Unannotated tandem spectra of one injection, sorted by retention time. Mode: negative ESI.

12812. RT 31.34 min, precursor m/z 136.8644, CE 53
50.0571  15%
64.9485  19%
69.0058  19%
79.9577  22%
91.9894  45%
91.9942  22%
93.0354  28%
136.8641  100%

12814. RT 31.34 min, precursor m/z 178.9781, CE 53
57.0189  17%
84.9914  100%
91.9919  30%
112.8907  20%

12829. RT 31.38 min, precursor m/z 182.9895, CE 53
68.9958  100%
112.9871  27%

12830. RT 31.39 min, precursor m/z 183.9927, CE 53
68.9958  100%
69.9992  47%
112.9870  7%
113.9901  19%

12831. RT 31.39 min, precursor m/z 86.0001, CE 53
52.4468  3%
56.8023  3%
58.8990  4%
86.0001  100%

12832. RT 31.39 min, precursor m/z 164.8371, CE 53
53.9287  18%
61.9883  57%
89.8953  19%
164.8373  100%

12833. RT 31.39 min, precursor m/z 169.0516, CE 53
82.9705  42%
83.0142  77%
85.0303  100%
91.9890  64%
91.9941  60%
151.0411  50%
169.0515  86%

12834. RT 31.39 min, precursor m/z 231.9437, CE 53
61.9883  100%
91.9915  8%
99.9270  11%
108.9968  5%

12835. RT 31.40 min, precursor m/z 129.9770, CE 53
51.3537  8%
56.3293  8%
61.9884  100%
79.8363  12%
97.5979  9%
106.0124  9%

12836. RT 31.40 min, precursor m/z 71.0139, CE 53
71.0138  100%
71.3444  13%

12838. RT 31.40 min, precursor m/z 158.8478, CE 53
68.9958  74%
84.9107  56%
91.9919  97%
158.8486  100%

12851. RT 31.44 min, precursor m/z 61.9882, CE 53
61.9884  100%

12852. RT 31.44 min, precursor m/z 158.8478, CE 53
51.4424  70%
52.8334  73%
63.8078  89%
64.1734  70%
79.2172  79%
91.9929  100%
100.7006  85%
109.8986  87%
123.0308  86%
133.4100  84%

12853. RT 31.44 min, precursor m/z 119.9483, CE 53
61.9883  100%

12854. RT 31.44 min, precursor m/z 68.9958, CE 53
56.3575  77%
62.0730  100%

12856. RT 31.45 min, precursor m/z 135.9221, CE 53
60.0095  6%
61.9883  100%
69.0800  5%
78.8758  5%

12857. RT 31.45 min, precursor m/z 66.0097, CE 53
58.9273  1%
63.1134  1%
63.8860  1%
66.0098  100%

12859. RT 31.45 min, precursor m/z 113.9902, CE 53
68.9956  100%
69.9994  91%
79.1911  35%
95.1055  39%
95.1456  42%
106.2748  37%

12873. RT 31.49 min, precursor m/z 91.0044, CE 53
51.6158  78%
52.4308  87%
52.4547  80%
53.3559  81%
57.5707  92%
67.2307  100%
72.6884  83%

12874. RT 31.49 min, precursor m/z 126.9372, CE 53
53.2469  6%
59.0140  9%
76.1969  8%
82.9465  100%
100.3867  8%
111.4092  7%

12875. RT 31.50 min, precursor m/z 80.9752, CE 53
57.0549  72%
60.9312  78%
60.9836  79%
61.9114  85%
62.0204  100%
62.0744  90%
66.0031  91%
76.9161  82%

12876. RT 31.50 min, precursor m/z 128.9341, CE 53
84.9437  100%
103.0651  10%
127.1599  13%
128.9338  16%

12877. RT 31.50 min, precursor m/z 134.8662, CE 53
65.0145  18%
71.0141  7%
91.0371  7%
91.9903  21%
91.9956  8%
92.0263  30%
126.9701  8%
134.8670  100%

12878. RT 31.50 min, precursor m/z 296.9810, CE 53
57.0504  8%
68.9958  100%
79.9581  13%
85.0201  9%
91.9914  25%
112.9873  20%
158.0841  10%
183.0136  37%
265.7048  11%

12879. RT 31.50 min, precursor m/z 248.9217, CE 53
61.9883  34%
75.4844  21%
93.8044  24%
99.9269  100%
107.3414  23%
174.4932  25%

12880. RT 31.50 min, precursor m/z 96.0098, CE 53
50.0034  53%
68.0142  100%
69.0886  12%
91.9908  34%
96.0100  15%

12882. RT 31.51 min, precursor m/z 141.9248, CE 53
91.9918  34%
99.9269  100%
109.9354  33%
111.1051  20%
139.9079  19%

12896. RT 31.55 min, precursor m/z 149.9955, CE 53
50.0382  10%
73.9208  15%
75.0911  14%
91.9920  21%
106.0060  61%
149.9962  100%

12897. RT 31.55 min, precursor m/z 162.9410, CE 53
61.9883  100%

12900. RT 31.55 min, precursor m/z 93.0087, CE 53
64.0068  18%
65.0147  73%
65.9985  30%
93.0105  100%

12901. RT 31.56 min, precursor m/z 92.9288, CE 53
58.9535  20%
64.0067  26%
65.0146  88%
65.9989  32%
72.9591  19%
92.9289  100%

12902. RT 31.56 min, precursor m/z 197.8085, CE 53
61.9883  100%
68.9960  31%
91.9910  37%
160.8432  23%
162.8398  68%
197.8081  27%

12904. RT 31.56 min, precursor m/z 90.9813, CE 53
50.7207  82%
62.2070  78%
62.2475  85%
64.5350  100%
67.1467  84%

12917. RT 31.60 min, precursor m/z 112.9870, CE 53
68.9959  100%
112.9871  4%

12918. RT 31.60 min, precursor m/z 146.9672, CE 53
61.9883  100%

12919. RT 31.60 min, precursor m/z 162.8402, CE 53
61.9883  100%
118.9942  3%
162.8404  38%

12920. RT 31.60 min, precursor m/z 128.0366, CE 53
56.6580  21%
59.4277  21%
68.3336  25%
74.8631  22%
89.1449  28%
102.3451  24%
128.0367  100%

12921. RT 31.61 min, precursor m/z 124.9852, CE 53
53.0906  3%
61.9883  100%
69.2747  4%
73.7962  4%
74.2889  3%
83.0860  4%
96.9611  28%
118.2169  3%

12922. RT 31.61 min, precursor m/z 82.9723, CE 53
83.0256  100%

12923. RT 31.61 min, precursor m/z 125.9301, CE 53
65.9984  24%
74.0222  17%
80.4562  17%
92.5363  22%
125.9301  100%

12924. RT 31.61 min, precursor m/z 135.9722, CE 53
50.9369  4%
61.9884  100%
74.9221  5%
91.9922  13%
135.9728  23%

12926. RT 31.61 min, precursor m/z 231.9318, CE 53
61.9884  100%
91.9889  6%
99.9267  17%
163.9857  5%
170.8554  5%

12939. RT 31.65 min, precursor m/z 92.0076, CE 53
50.5605  100%
53.4119  74%
74.3483  76%
74.5396  88%
88.2628  94%

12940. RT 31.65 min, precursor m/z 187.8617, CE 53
61.9884  100%
141.8695  54%
159.8798  33%
187.8623  4%

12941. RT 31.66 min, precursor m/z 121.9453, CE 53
61.9883  100%
91.9891  3%

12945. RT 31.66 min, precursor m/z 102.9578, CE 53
59.0140  73%
61.9884  100%
73.2874  49%
92.2682  45%

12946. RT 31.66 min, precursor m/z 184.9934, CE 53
50.4422  12%
53.4608  11%
60.1014  12%
68.9958  100%
72.2937  13%
75.1639  12%
75.7059  13%
77.3117  13%
77.9039  13%
91.7825  13%
114.9907  17%
122.7099  14%
147.3872  17%

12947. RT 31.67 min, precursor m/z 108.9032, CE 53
76.2503  78%
78.2490  82%
79.5176  88%
85.4537  98%
91.9933  99%
96.0958  100%

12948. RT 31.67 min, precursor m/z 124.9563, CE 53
61.9883  100%
79.9581  4%
85.7961  3%
96.9612  23%
119.5504  4%

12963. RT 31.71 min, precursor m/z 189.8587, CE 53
56.9198  4%
61.9883  100%
143.8663  45%
161.8773  32%

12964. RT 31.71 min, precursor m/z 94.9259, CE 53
57.8726  50%
76.6421  49%
77.7364  52%
82.1932  50%
91.9884  72%
91.9931  61%
94.9257  100%

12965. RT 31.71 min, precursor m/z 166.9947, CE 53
52.5106  14%
55.4169  16%
67.2632  16%
68.9959  100%
73.1002  16%
91.9898  32%
96.2199  16%
122.5700  19%
156.2724  16%
159.2578  15%

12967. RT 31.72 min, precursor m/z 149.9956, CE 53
53.7011  58%
55.1966  67%
57.7585  61%
69.0131  72%
79.5518  88%
91.9898  100%
93.1841  72%
112.7233  77%

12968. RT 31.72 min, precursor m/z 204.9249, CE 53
53.0720  7%
61.9884  100%
88.0760  9%
91.9921  13%
108.0979  10%
130.0261  8%
177.9543  8%

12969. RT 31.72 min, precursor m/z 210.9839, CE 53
91.9288  70%
91.9910  100%
102.8881  84%
106.0792  77%
138.1768  73%

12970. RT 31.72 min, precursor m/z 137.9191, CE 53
53.3919  14%
56.3056  13%
60.8641  14%
61.9883  100%
64.0638  14%
76.8896  17%
84.3784  16%
88.4520  16%
93.1649  16%
99.2683  13%
100.5712  14%
107.5824  15%

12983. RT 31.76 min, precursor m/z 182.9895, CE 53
68.9958  100%
112.9871  27%

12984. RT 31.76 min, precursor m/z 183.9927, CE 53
68.9958  100%
69.9992  47%
112.9869  15%
113.9902  24%

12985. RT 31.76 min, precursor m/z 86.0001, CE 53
58.2980  4%
60.4358  4%
63.5764  4%
86.0001  100%

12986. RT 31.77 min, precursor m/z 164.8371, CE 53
61.9883  87%
65.9987  21%
67.9971  20%
77.9686  23%
97.9586  23%
164.8377  100%

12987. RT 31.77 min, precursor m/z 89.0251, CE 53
57.1105  8%
89.0251  100%

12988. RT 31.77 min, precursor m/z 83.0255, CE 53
53.4923  8%
63.2221  8%
64.3650  9%
71.5227  8%
74.4401  9%
74.5083  9%
83.0256  100%

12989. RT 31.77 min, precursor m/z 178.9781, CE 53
57.9582  24%
83.9815  26%
84.9914  100%
91.0513  24%
91.9908  29%

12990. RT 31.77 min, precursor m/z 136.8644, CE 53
64.9022  21%
65.9984  40%
66.0105  28%
79.9581  27%
91.9924  44%
136.8641  100%

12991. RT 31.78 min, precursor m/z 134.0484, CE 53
90.0106  46%
91.9889  84%
91.9941  55%
107.0372  65%
134.0485  100%

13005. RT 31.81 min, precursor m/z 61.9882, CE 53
61.9883  100%

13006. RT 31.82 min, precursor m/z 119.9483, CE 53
61.9883  100%

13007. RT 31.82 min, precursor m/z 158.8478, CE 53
55.4340  81%
99.1237  84%
118.6141  97%
130.7106  93%
149.1695  100%

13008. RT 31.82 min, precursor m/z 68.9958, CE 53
68.3462  14%
69.0095  100%

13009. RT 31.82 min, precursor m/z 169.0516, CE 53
55.5215  57%
59.2699  43%
64.7943  54%
64.8816  58%
67.1605  60%
69.6610  49%
73.8394  52%
83.0141  69%
91.9907  100%
98.1630  56%
106.4529  55%
115.2809  54%
162.7277  53%

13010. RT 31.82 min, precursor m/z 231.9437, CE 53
61.9884  100%
91.9930  9%
99.9268  19%
115.9226  6%
161.8671  6%

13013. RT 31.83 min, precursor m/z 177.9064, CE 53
56.8471  16%
59.4516  16%
61.9883  100%
124.7053  23%
159.2196  17%
160.5757  18%
162.1035  17%

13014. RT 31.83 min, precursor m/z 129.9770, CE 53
61.9884  100%
70.9964  9%
91.9920  11%
126.1131  11%

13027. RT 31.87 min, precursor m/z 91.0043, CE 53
52.2721  84%
85.0031  91%
86.7317  100%

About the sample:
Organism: Mus musculus
Mass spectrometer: Thermo Q Exactive Orbitrap
Sample: time: 4 h after injection; material: duodenum intestinal content; dose: 3 µg per mouse; treatment: intracerebroventricular leptin; treatment group: Leptin; sample source: Intestinal content
Study: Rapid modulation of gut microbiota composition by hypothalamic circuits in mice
